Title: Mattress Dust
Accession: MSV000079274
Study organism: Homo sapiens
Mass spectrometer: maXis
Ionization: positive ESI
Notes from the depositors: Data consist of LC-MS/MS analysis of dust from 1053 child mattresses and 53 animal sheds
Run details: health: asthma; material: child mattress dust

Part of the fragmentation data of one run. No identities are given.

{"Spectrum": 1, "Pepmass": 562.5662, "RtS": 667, "productMz": [253.260, 281.295, 282.280, 283.283, 309.323, 310.313, 560.517, 562.565], "i": [3, 63, 38, 7, 2, 2, 5, 100]}

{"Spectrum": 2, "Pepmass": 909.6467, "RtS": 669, "productMz": [909.646], "i": [100]}

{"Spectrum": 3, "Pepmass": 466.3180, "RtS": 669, "productMz": [242.283, 466.317], "i": [60, 100]}

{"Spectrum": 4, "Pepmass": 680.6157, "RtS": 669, "productMz": [263.237, 283.264, 307.263, 309.279, 310.283, 311.294, 312.298, 313.298, 323.257, 324.262, 325.272, 326.279, 678.602, 680.616], "i": [4, 8, 9, 5, 4, 100, 19, 5, 34, 8, 34, 8, 37, 37]}

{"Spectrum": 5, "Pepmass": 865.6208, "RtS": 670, "productMz": [865.621], "i": [100]}

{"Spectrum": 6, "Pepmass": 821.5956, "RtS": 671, "productMz": [133.087, 821.596], "i": [1, 100]}

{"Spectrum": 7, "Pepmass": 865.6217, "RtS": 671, "productMz": [865.622], "i": [100]}

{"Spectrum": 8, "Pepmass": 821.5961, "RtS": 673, "productMz": [821.596], "i": [100]}

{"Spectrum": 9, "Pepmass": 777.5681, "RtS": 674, "productMz": [184.074, 775.587, 777.569], "i": [2, 1, 100]}

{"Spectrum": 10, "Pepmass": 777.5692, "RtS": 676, "productMz": [184.072, 777.570], "i": [5, 100]}

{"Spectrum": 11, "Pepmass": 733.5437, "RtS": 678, "productMz": [184.073, 733.544], "i": [2, 100]}

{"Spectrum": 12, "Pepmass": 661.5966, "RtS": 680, "productMz": [109.102, 281.250, 283.264, 305.248, 307.264, 308.267, 309.279, 310.282, 311.292, 312.296, 661.597], "i": [2, 2, 7, 4, 70, 14, 100, 22, 9, 2, 24]}

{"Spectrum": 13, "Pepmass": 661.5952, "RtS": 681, "productMz": [95.085, 109.101, 283.263, 305.247, 306.250, 307.263, 308.266, 309.279, 310.282, 311.294, 312.298, 661.595], "i": [2, 2, 7, 14, 3, 68, 13, 100, 19, 27, 5, 23]}

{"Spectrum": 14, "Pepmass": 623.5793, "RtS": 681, "productMz": [255.232, 269.247, 270.251, 281.247, 283.263, 284.266, 295.263, 296.265, 297.279, 298.280, 309.279, 310.282, 311.289, 623.579], "i": [4, 100, 15, 16, 54, 10, 42, 9, 19, 5, 80, 20, 5, 22]}

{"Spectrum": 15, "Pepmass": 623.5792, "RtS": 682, "productMz": [255.231, 269.247, 270.250, 281.247, 282.250, 283.263, 284.266, 295.263, 296.267, 297.278, 309.278, 310.282, 311.291, 623.578], "i": [4, 100, 17, 20, 5, 61, 13, 57, 13, 24, 91, 21, 7, 22]}

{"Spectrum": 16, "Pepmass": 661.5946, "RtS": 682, "productMz": [95.085, 109.101, 121.101, 283.263, 305.247, 306.251, 307.263, 308.265, 309.278, 310.282, 311.294, 312.297, 333.275, 661.594], "i": [4, 4, 3, 12, 30, 9, 69, 16, 100, 25, 80, 15, 3, 33]}

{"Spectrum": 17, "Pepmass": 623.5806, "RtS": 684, "productMz": [267.232, 269.248, 270.249, 281.247, 283.263, 284.266, 295.263, 296.292, 297.279, 298.283, 309.279, 310.282, 311.294, 623.580], "i": [16, 100, 28, 21, 91, 16, 81, 26, 39, 10, 98, 24, 26, 38]}

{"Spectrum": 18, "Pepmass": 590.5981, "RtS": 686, "productMz": [281.295, 282.281, 309.327, 310.313, 590.597], "i": [36, 23, 29, 20, 100]}

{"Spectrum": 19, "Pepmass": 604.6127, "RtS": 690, "productMz": [255.232, 281.249, 282.279, 283.262, 295.311, 296.312, 309.278, 310.311, 311.294, 323.342, 324.344, 601.468, 602.597, 604.614], "i": [12, 4, 8, 30, 21, 7, 7, 12, 6, 24, 5, 4, 3, 100]}

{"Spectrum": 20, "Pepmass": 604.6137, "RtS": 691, "productMz": [255.233, 281.245, 282.278, 283.264, 295.311, 296.319, 309.278, 310.310, 311.295, 323.342, 324.346, 601.462, 602.465, 604.613], "i": [6, 7, 9, 27, 22, 6, 6, 11, 7, 18, 4, 7, 4, 100]}

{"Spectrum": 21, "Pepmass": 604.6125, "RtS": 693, "productMz": [227.202, 255.230, 282.278, 283.263, 295.310, 296.312, 310.307, 311.297, 321.327, 323.340, 324.345, 601.461, 602.469, 604.611], "i": [3, 6, 12, 18, 21, 5, 9, 3, 4, 24, 7, 4, 5, 100]}

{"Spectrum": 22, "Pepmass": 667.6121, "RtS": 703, "productMz": [281.248, 283.263, 284.265, 307.259, 309.278, 310.282, 311.291, 312.294, 313.299, 663.610, 664.613, 665.619, 667.613], "i": [6, 64, 23, 3, 96, 89, 100, 24, 5, 4, 23, 16, 14]}

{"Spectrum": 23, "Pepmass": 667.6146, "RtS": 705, "productMz": [283.263, 284.264, 307.265, 308.264, 309.278, 310.282, 311.291, 312.295, 313.301, 663.604, 664.610, 665.614], "i": [44, 10, 3, 6, 81, 84, 100, 30, 6, 3, 38, 15]}

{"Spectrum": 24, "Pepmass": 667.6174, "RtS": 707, "productMz": [281.246, 283.263, 284.266, 307.261, 308.265, 309.277, 310.281, 311.292, 312.297, 313.301, 314.307, 663.612, 664.611, 665.617], "i": [3, 34, 7, 11, 19, 78, 74, 100, 49, 16, 3, 5, 52, 28]}

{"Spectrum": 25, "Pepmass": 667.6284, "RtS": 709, "productMz": [283.263, 284.268, 307.263, 308.265, 309.277, 310.282, 311.293, 312.296, 313.300, 339.333, 663.599, 664.614, 665.610, 667.634], "i": [29, 6, 22, 30, 81, 100, 98, 76, 30, 5, 6, 76, 26, 9]}

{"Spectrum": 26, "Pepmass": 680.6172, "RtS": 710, "productMz": [281.249, 283.263, 284.265, 295.262, 297.279, 298.282, 309.278, 310.283, 311.293, 312.296, 323.297, 680.618], "i": [5, 63, 18, 6, 36, 8, 100, 18, 18, 4, 6, 53]}

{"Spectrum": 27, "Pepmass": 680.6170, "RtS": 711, "productMz": [281.249, 283.263, 284.267, 295.262, 296.269, 297.279, 298.283, 299.294, 309.279, 310.282, 311.293, 312.291, 323.294, 680.618], "i": [6, 60, 18, 8, 4, 44, 11, 3, 100, 30, 20, 7, 6, 48]}

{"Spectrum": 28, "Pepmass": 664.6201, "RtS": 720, "productMz": [283.261, 307.260, 308.267, 309.277, 310.281, 311.294, 312.296, 313.301, 337.310, 662.605, 664.619], "i": [21, 11, 3, 79, 21, 100, 17, 3, 3, 12, 27]}

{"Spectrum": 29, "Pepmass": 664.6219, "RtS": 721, "productMz": [283.262, 307.262, 309.278, 310.281, 311.294, 312.297, 313.300, 337.310, 662.604, 664.622], "i": [12, 5, 82, 19, 100, 21, 2, 2, 6, 30]}

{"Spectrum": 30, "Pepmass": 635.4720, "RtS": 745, "productMz": [283.263, 284.266, 311.294, 312.297], "i": [100, 7, 93, 9]}
